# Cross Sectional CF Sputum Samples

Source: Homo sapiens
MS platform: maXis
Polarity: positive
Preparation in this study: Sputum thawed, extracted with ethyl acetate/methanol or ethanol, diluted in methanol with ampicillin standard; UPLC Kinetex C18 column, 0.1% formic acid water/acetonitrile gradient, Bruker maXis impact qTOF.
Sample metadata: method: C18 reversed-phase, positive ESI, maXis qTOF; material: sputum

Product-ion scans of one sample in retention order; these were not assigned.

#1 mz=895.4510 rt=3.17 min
peaks <- data.frame(m_z = c(168.120, 203.108, 204.087, 279.154, 369.173, 374.118, 413.238, 441.256, 453.300, 483.224, 563.246, 581.274, 665.353, 676.325, 693.355, 694.361, 892.420, 895.448),
  y = c(7, 10, 6, 7, 10, 7, 11, 7, 7, 7, 9, 10, 9, 11, 52, 15, 9, 100))

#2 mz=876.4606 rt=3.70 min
peaks <- data.frame(m_z = c(110.074, 228.109, 229.153, 287.128, 398.170, 438.239, 496.227, 497.227, 535.282, 535.345, 629.329, 630.347, 632.338, 633.347, 840.936, 872.454, 874.488, 876.457),
  y = c(16, 16, 24, 18, 18, 36, 16, 21, 50, 24, 47, 32, 100, 40, 17, 37, 19, 80))

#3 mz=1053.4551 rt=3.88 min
peaks <- data.frame(m_z = c(366.140, 430.253, 447.223, 452.234, 478.192, 565.190, 576.253, 576.272, 591.303, 662.309, 669.280, 704.333, 833.364, 834.370, 922.003, 965.391, 966.420, 1053.459),
  y = c(34, 21, 20, 23, 48, 26, 27, 23, 21, 21, 24, 24, 44, 21, 19, 27, 30, 100))

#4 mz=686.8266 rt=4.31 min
peaks <- data.frame(m_z = c(136.075, 150.060, 159.092, 263.146, 264.198, 269.161, 279.133, 280.136, 318.185, 323.171, 350.170, 368.182, 371.136, 387.713, 462.230, 589.231, 591.279, 592.304),
  y = c(36, 27, 31, 34, 26, 27, 100, 63, 38, 29, 39, 34, 26, 26, 33, 27, 35, 26))

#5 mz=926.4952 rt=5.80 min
peaks <- data.frame(m_z = c(113.974, 120.094, 185.172, 244.097, 273.115, 302.234, 447.753, 489.229, 510.903, 517.964, 569.324, 608.348, 743.519, 806.930, 922.007, 923.019, 924.030, 924.140),
  y = c(12, 13, 13, 14, 12, 13, 13, 12, 12, 14, 14, 12, 13, 13, 100, 64, 25, 12))

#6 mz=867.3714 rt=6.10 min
peaks <- data.frame(m_z = c(110.071, 120.083, 143.078, 181.083, 196.903, 204.080, 242.184, 245.073, 314.175, 369.239, 437.285, 438.189, 452.852, 453.166, 454.170, 455.169, 456.158, 743.410),
  y = c(13, 8, 9, 8, 8, 9, 7, 11, 8, 8, 8, 11, 8, 100, 31, 12, 7, 8))

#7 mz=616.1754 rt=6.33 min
peaks <- data.frame(m_z = c(97.029, 103.894, 119.088, 181.161, 199.155, 263.241, 264.269, 296.141, 296.202, 337.274, 377.274, 430.854, 469.854, 491.522, 557.159, 558.156, 614.176, 616.174),
  y = c(15, 14, 14, 13, 13, 15, 15, 13, 15, 32, 14, 14, 14, 14, 42, 20, 24, 100))

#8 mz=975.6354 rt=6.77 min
peaks <- data.frame(m_z = c(104.107, 136.082, 184.071, 211.016, 366.118, 459.253, 460.241, 488.275, 496.339, 497.047, 497.340, 497.398, 498.349, 518.319, 519.327, 520.326, 569.351, 768.536),
  y = c(13, 4, 15, 4, 3, 6, 4, 4, 100, 4, 24, 4, 6, 22, 12, 6, 4, 4))

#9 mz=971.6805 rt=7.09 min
peaks <- data.frame(m_z = c(104.106, 162.019, 170.998, 264.254, 365.303, 464.330, 504.330, 506.364, 507.275, 508.275, 508.375, 508.503, 509.377, 509.451, 510.189, 530.360, 531.347, 571.337),
  y = c(19, 13, 13, 12, 10, 19, 10, 26, 10, 15, 100, 10, 64, 11, 10, 13, 11, 12))

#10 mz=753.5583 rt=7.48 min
peaks <- data.frame(m_z = c(104.107, 135.122, 139.057, 163.159, 182.015, 184.072, 185.069, 186.075, 361.272, 362.285, 389.304, 390.312, 416.075, 487.274, 546.351, 547.345, 571.482, 615.596),
  y = c(14, 13, 12, 14, 12, 100, 14, 14, 15, 17, 38, 18, 13, 22, 18, 16, 15, 13))

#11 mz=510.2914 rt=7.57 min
peaks <- data.frame(m_z = c(89.061, 104.108, 124.934, 167.979, 170.886, 184.073, 185.989, 193.097, 227.005, 293.165, 338.301, 367.319, 449.238, 450.241, 451.263, 468.256, 507.327, 510.287),
  y = c(14, 12, 11, 74, 11, 10, 19, 11, 10, 11, 10, 30, 100, 33, 11, 11, 13, 31))

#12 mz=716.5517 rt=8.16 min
peaks <- data.frame(m_z = c(111.123, 135.004, 177.159, 184.074, 185.075, 186.074, 248.800, 264.272, 306.997, 308.298, 337.276, 339.291, 347.191, 504.310, 577.522, 666.501, 697.523, 714.584),
  y = c(7, 7, 8, 100, 9, 8, 7, 7, 7, 7, 9, 11, 7, 11, 11, 9, 7, 8))

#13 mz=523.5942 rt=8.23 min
peaks <- data.frame(m_z = c(140.072, 160.915, 161.129, 176.063, 194.999, 197.961, 216.135, 250.921, 253.190, 284.114, 286.108, 339.287, 340.288, 374.653, 407.198, 423.843, 520.841, 523.600),
  y = c(33, 25, 27, 24, 21, 20, 19, 19, 29, 19, 24, 40, 20, 26, 23, 22, 19, 100))

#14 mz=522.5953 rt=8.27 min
peaks <- data.frame(m_z = c(105.084, 119.092, 137.093, 181.158, 184.071, 271.226, 281.227, 327.089, 331.207, 337.098, 339.291, 400.224, 464.281, 475.429, 477.320, 487.335, 519.344, 522.595),
  y = c(10, 7, 9, 8, 10, 11, 8, 11, 9, 8, 18, 11, 8, 8, 12, 7, 8, 100))

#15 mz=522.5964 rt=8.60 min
peaks <- data.frame(m_z = c(87.045, 159.117, 167.075, 184.072, 184.891, 204.075, 227.209, 266.870, 270.321, 272.311, 339.288, 348.360, 379.281, 427.120, 442.765, 456.910, 516.915, 522.595),
  y = c(10, 7, 7, 11, 7, 8, 7, 8, 11, 9, 8, 15, 7, 7, 7, 9, 8, 100))

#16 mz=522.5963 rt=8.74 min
peaks <- data.frame(m_z = c(107.967, 173.029, 176.990, 184.075, 190.016, 311.184, 339.277, 348.362, 363.218, 375.227, 450.385, 457.462, 461.305, 484.466, 495.276, 520.261, 520.791, 522.595),
  y = c(5, 6, 6, 5, 6, 5, 6, 8, 5, 6, 7, 5, 5, 5, 5, 5, 6, 100))

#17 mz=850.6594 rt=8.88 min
peaks <- data.frame(m_z = c(86.097, 147.992, 184.076, 303.985, 305.975, 351.293, 398.111, 491.272, 575.494, 577.514, 598.499, 666.589, 754.553, 782.437, 789.594, 790.579, 848.660, 850.654),
  y = c(9, 8, 100, 7, 8, 8, 11, 8, 12, 9, 8, 7, 9, 8, 11, 10, 11, 11))

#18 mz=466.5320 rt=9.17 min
peaks <- data.frame(m_z = c(101.060, 125.061, 140.093, 141.133, 165.094, 177.156, 191.182, 232.180, 242.141, 242.937, 244.290, 250.138, 263.026, 309.199, 339.284, 341.300, 351.281, 466.536),
  y = c(12, 12, 10, 12, 15, 10, 11, 10, 9, 10, 10, 13, 13, 11, 11, 11, 13, 100))

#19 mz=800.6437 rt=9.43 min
peaks <- data.frame(m_z = c(98.069, 105.070, 109.106, 183.908, 184.074, 184.105, 185.076, 195.004, 196.003, 222.013, 599.495, 621.479, 755.519, 757.514, 796.604, 797.528, 797.625, 798.631),
  y = c(6, 8, 6, 5, 100, 8, 18, 11, 5, 5, 9, 7, 6, 6, 7, 8, 11, 7))

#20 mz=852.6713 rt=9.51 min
peaks <- data.frame(m_z = c(104.106, 167.978, 184.073, 184.116, 185.067, 206.050, 306.987, 313.278, 373.200, 397.136, 575.486, 578.533, 698.479, 731.503, 732.486, 780.542, 791.574, 794.598),
  y = c(12, 12, 100, 12, 12, 12, 12, 15, 13, 13, 16, 12, 12, 16, 13, 13, 13, 13))

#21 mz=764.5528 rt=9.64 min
peaks <- data.frame(m_z = c(104.108, 108.043, 146.981, 164.010, 184.073, 185.074, 251.147, 279.270, 444.246, 563.282, 581.484, 626.509, 705.481, 706.479, 707.486, 708.501, 710.498, 764.555),
  y = c(3, 3, 10, 6, 100, 5, 3, 3, 3, 3, 3, 3, 16, 3, 4, 4, 3, 16))

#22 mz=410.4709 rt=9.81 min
peaks <- data.frame(m_z = c(80.959, 85.101, 89.105, 134.015, 135.120, 140.082, 154.999, 179.138, 186.883, 193.078, 227.134, 229.161, 264.266, 291.161, 348.359, 353.236, 408.362, 410.468),
  y = c(14, 13, 12, 11, 11, 11, 12, 12, 13, 11, 11, 15, 11, 12, 15, 12, 11, 100))

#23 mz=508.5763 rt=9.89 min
peaks <- data.frame(m_z = c(104.114, 183.055, 224.872, 226.218, 242.853, 243.095, 259.123, 270.309, 283.266, 284.290, 339.207, 351.176, 363.145, 377.187, 468.953, 492.527, 493.538, 508.576),
  y = c(16, 14, 14, 15, 15, 13, 14, 19, 14, 13, 18, 19, 14, 17, 19, 14, 14, 100))

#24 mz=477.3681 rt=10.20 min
peaks <- data.frame(m_z = c(88.075, 102.090, 135.002, 162.989, 166.092, 184.885, 193.083, 206.264, 228.230, 255.126, 256.264, 257.263, 260.174, 263.871, 275.238, 284.299, 337.105, 475.424),
  y = c(52, 68, 62, 61, 52, 83, 58, 64, 86, 93, 84, 100, 60, 58, 59, 64, 64, 53))

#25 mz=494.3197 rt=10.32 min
peaks <- data.frame(m_z = c(144.932, 158.967, 192.871, 197.085, 218.116, 239.148, 242.247, 242.849, 263.149, 309.110, 349.237, 365.171, 366.171, 383.169, 421.229, 422.238, 477.301, 492.558),
  y = c(39, 51, 45, 42, 43, 42, 48, 99, 45, 88, 41, 100, 72, 43, 45, 42, 84, 78))

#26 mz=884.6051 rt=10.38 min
peaks <- data.frame(m_z = c(87.093, 117.087, 158.964, 171.144, 175.135, 184.075, 195.144, 265.252, 305.973, 432.096, 494.775, 519.040, 556.537, 596.078, 637.544, 792.571, 882.480, 884.602),
  y = c(6, 6, 6, 6, 6, 6, 7, 7, 6, 6, 5, 6, 6, 7, 6, 5, 6, 100))

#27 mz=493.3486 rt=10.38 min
peaks <- data.frame(m_z = c(104.011, 109.104, 127.106, 138.126, 147.011, 162.051, 172.956, 176.062, 184.889, 191.105, 218.085, 233.032, 242.284, 254.067, 327.251, 365.195, 376.108, 410.300),
  y = c(54, 52, 47, 50, 57, 72, 46, 54, 43, 54, 44, 47, 100, 50, 80, 44, 59, 48))

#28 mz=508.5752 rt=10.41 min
peaks <- data.frame(m_z = c(102.086, 109.033, 128.959, 134.999, 168.037, 184.888, 218.917, 222.244, 227.158, 256.267, 293.124, 371.056, 390.410, 471.941, 506.303, 506.415, 506.587, 508.579),
  y = c(21, 17, 19, 19, 19, 17, 17, 22, 21, 19, 18, 15, 17, 19, 16, 24, 24, 100))

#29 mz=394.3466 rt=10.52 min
peaks <- data.frame(m_z = c(106.128, 134.095, 151.013, 158.964, 176.070, 182.042, 200.861, 210.892, 221.096, 236.113, 253.063, 261.924, 279.133, 284.291, 311.180, 323.263, 355.256, 394.344),
  y = c(12, 41, 8, 9, 8, 9, 10, 15, 13, 12, 11, 12, 11, 9, 8, 10, 11, 100))

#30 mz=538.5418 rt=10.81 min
peaks <- data.frame(m_z = c(106.947, 107.048, 133.085, 135.006, 147.039, 158.966, 176.062, 184.897, 208.900, 209.884, 268.924, 281.293, 282.279, 283.284, 284.334, 300.321, 380.333, 536.619),
  y = c(9, 9, 9, 9, 8, 8, 9, 10, 9, 9, 9, 45, 100, 23, 9, 9, 9, 37))

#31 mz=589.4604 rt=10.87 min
peaks <- data.frame(m_z = c(90.978, 134.020, 162.047, 184.901, 189.031, 200.957, 218.920, 226.957, 233.072, 245.074, 268.992, 289.904, 310.308, 317.061, 331.280, 338.841, 398.357, 587.551),
  y = c(11, 9, 13, 10, 10, 9, 12, 11, 10, 9, 11, 9, 9, 10, 12, 9, 10, 100))

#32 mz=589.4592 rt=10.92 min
peaks <- data.frame(m_z = c(107.950, 120.989, 158.966, 178.904, 195.969, 211.007, 226.947, 227.122, 232.980, 233.029, 250.921, 306.217, 309.318, 310.308, 320.868, 419.060, 559.129, 587.549),
  y = c(17, 12, 11, 15, 13, 10, 14, 12, 11, 12, 10, 10, 11, 12, 11, 11, 12, 100))

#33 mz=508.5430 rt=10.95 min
peaks <- data.frame(m_z = c(105.001, 135.008, 164.992, 176.063, 200.861, 206.892, 223.039, 229.242, 238.207, 240.273, 255.263, 256.262, 256.312, 260.955, 284.291, 382.341, 465.018, 508.542),
  y = c(11, 12, 10, 19, 11, 12, 11, 12, 11, 14, 12, 29, 12, 14, 11, 12, 11, 100))

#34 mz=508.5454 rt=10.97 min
peaks <- data.frame(m_z = c(135.001, 176.071, 179.072, 208.110, 217.004, 254.290, 256.259, 264.046, 268.307, 272.275, 371.064, 381.327, 393.160, 411.428, 420.380, 492.559, 506.518, 508.542),
  y = c(10, 9, 10, 12, 10, 10, 19, 10, 10, 11, 10, 9, 10, 12, 9, 9, 10, 100))

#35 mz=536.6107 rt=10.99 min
peaks <- data.frame(m_z = c(86.107, 107.973, 164.003, 177.090, 198.975, 202.985, 216.941, 254.279, 281.295, 282.281, 283.281, 295.912, 327.157, 327.319, 483.530, 492.549, 534.455, 536.612),
  y = c(13, 14, 14, 14, 14, 13, 14, 13, 29, 100, 29, 13, 13, 14, 13, 12, 13, 48))

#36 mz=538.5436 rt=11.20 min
peaks <- data.frame(m_z = c(85.101, 158.960, 177.988, 224.282, 281.297, 282.278, 282.319, 283.285, 283.317, 284.289, 295.163, 299.306, 302.953, 317.149, 410.776, 492.562, 525.715, 536.615),
  y = c(15, 16, 17, 15, 20, 100, 22, 16, 16, 16, 19, 30, 16, 15, 15, 26, 17, 62))

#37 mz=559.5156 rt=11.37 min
peaks <- data.frame(m_z = c(80.952, 124.085, 133.089, 156.129, 162.052, 184.883, 186.896, 190.022, 210.151, 213.016, 216.922, 263.955, 268.024, 311.872, 315.184, 370.857, 389.242, 559.514),
  y = c(12, 9, 11, 11, 10, 11, 11, 11, 10, 11, 10, 11, 11, 10, 11, 10, 11, 100))

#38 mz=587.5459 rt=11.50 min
peaks <- data.frame(m_z = c(116.995, 158.964, 181.078, 189.009, 227.962, 232.892, 272.281, 282.889, 298.989, 310.830, 324.888, 337.116, 371.021, 383.932, 549.022, 585.463, 585.510, 587.545),
  y = c(11, 14, 11, 14, 12, 12, 12, 15, 12, 13, 12, 12, 13, 11, 13, 12, 12, 100))

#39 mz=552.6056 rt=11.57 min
peaks <- data.frame(m_z = c(133.082, 177.011, 184.889, 216.913, 219.980, 226.254, 226.281, 232.280, 254.283, 270.010, 282.284, 282.312, 289.112, 298.345, 324.363, 329.167, 494.575, 550.629),
  y = c(14, 13, 13, 16, 14, 13, 13, 12, 21, 13, 19, 12, 12, 21, 14, 16, 13, 100))

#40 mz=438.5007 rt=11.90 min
peaks <- data.frame(m_z = c(120.005, 131.085, 133.084, 135.043, 176.067, 186.220, 190.023, 197.128, 214.012, 235.113, 237.113, 290.858, 312.029, 340.342, 371.135, 372.163, 377.165, 438.501),
  y = c(10, 16, 11, 11, 14, 15, 13, 12, 11, 11, 13, 10, 13, 13, 11, 11, 14, 100))

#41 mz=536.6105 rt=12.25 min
peaks <- data.frame(m_z = c(125.074, 140.903, 144.138, 163.002, 163.909, 165.923, 186.907, 192.241, 214.099, 216.927, 217.925, 234.021, 252.125, 253.924, 328.993, 533.276, 533.478, 536.613),
  y = c(20, 20, 20, 20, 19, 19, 20, 24, 24, 41, 19, 23, 18, 20, 19, 19, 18, 100))

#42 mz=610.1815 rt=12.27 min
peaks <- data.frame(m_z = c(167.053, 221.082, 222.083, 239.097, 240.090, 281.048, 285.009, 299.061, 300.061, 301.060, 355.068, 356.069, 357.069, 371.095, 373.088, 416.023, 419.994, 489.052),
  y = c(23, 21, 17, 27, 18, 22, 33, 68, 18, 18, 100, 48, 43, 17, 47, 22, 16, 16))

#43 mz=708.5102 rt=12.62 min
peaks <- data.frame(m_z = c(226.947, 284.913, 316.919, 331.027, 359.206, 394.822, 402.107, 495.261, 496.270, 551.325, 552.328, 598.835, 607.386, 608.395, 609.392, 663.454, 664.457, 706.509),
  y = c(17, 11, 12, 11, 12, 12, 11, 65, 23, 100, 26, 11, 61, 42, 21, 35, 27, 13))

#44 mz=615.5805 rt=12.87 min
peaks <- data.frame(m_z = c(180.843, 193.122, 198.023, 204.066, 216.924, 219.059, 226.954, 233.029, 319.011, 331.975, 340.974, 363.195, 398.119, 470.975, 475.109, 492.440, 555.544, 615.575),
  y = c(12, 12, 12, 12, 52, 15, 24, 14, 15, 14, 14, 13, 12, 13, 12, 14, 13, 100))
